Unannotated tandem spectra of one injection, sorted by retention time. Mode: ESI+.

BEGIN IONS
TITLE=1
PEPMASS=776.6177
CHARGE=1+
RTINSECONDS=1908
364.2977 2
385.2670 10
387.2979 3
390.4462 2
392.2714 27
414.1210 2
426.8044 2
492.1505 18
524.4913 7
591.1840 28
632.5322 2
633.2589 6
634.4422 3
635.2819 15
653.5851 4
676.2341 5
712.8621 2
718.5466 2
729.7011 3
731.4322 3
733.1729 100
758.2727 7
END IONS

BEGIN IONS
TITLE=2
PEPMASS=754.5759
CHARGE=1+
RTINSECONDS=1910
294.1859 10
363.1190 16
364.2214 4
391.4756 5
392.1385 100
736.3124 8
END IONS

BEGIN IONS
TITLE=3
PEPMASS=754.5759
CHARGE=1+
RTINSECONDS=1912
294.1856 12
363.0916 15
364.2306 2
391.3365 3
392.1332 100
736.2524 9
END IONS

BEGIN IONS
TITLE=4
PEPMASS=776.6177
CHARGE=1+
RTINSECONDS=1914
296.8727 2
341.0866 2
392.1288 11
414.2083 6
478.2451 2
492.1779 7
506.1544 2
523.6581 3
591.0270 6
591.5647 3
635.3062 20
653.5823 2
659.1691 2
661.7112 2
733.1856 100
733.7722 5
744.7571 4
END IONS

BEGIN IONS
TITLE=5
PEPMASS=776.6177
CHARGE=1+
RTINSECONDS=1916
385.2079 10
392.1043 15
464.2122 2
465.1312 4
481.1732 3
483.1912 7
492.2267 8
502.9165 3
506.4074 4
523.8151 4
591.2117 4
591.7369 4
613.3000 3
633.3038 5
634.4567 10
635.2638 21
653.6654 2
677.0425 3
733.1125 100
733.7088 7
745.1167 2
757.5952 5
758.6020 6
END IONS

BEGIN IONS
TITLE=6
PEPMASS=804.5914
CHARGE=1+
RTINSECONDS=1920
322.2257 15
385.0869 19
420.1562 100
786.2452 9
END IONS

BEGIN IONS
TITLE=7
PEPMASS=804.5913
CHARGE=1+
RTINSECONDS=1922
322.2179 14
385.1039 19
420.1501 100
786.2486 9
END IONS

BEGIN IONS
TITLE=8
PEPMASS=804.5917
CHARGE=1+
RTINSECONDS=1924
322.2334 15
385.0880 19
420.1446 100
663.1179 2
786.2668 9
END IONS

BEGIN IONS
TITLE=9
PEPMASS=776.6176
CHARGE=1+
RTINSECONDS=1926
384.9755 4
390.3263 3
392.1586 12
411.2880 2
414.3872 2
478.2347 3
483.2029 6
492.1767 4
493.1339 3
506.1841 4
524.1988 7
549.7842 2
577.5138 4
591.1501 17
591.7739 2
633.3654 6
634.0582 7
634.6103 13
635.3612 34
653.6227 4
676.3792 3
714.2595 5
715.3448 3
733.2129 100
735.4542 2
741.5447 3
758.5406 8
760.6237 2
END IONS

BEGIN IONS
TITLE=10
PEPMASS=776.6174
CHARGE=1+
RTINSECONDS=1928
362.0021 2
385.1347 5
389.8260 2
391.9677 5
413.9955 3
463.2147 2
465.1563 7
492.2292 5
494.2618 3
506.3682 5
508.4091 3
524.2151 5
591.3048 15
633.3441 8
634.2072 2
634.8789 10
635.4839 34
671.4213 4
698.6185 2
733.2009 100
740.0364 3
744.2585 3
757.8645 2
END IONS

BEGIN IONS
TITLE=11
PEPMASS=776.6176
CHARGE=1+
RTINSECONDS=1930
294.3666 5
312.2302 5
372.2943 2
390.0811 6
392.0824 20
414.0400 5
464.0266 7
492.3234 14
493.1331 2
506.0141 4
524.4842 4
591.3379 17
633.1758 9
634.3714 4
635.3118 41
647.5553 2
653.3791 2
727.8203 5
733.2084 100
733.7666 5
757.2778 2
758.1754 3
759.9764 2
END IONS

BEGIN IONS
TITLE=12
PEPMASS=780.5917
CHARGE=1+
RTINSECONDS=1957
294.1773 14
364.1204 2
389.1143 28
392.1444 100
639.1525 2
762.2930 10
END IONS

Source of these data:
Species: Homo sapiens
Preparation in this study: Lipid extraction from cultured fibroblasts; lipidomics by LC-MS.
Run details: treatment: mock infection; material: fibroblast cells; genotype: PEX11 knockdown
Study: MetaboLights MTBLS652 - GNPS Infection-Induced Peroxisome Biogenesis Is a Metabolic Strategy for Herpesvirus Replication
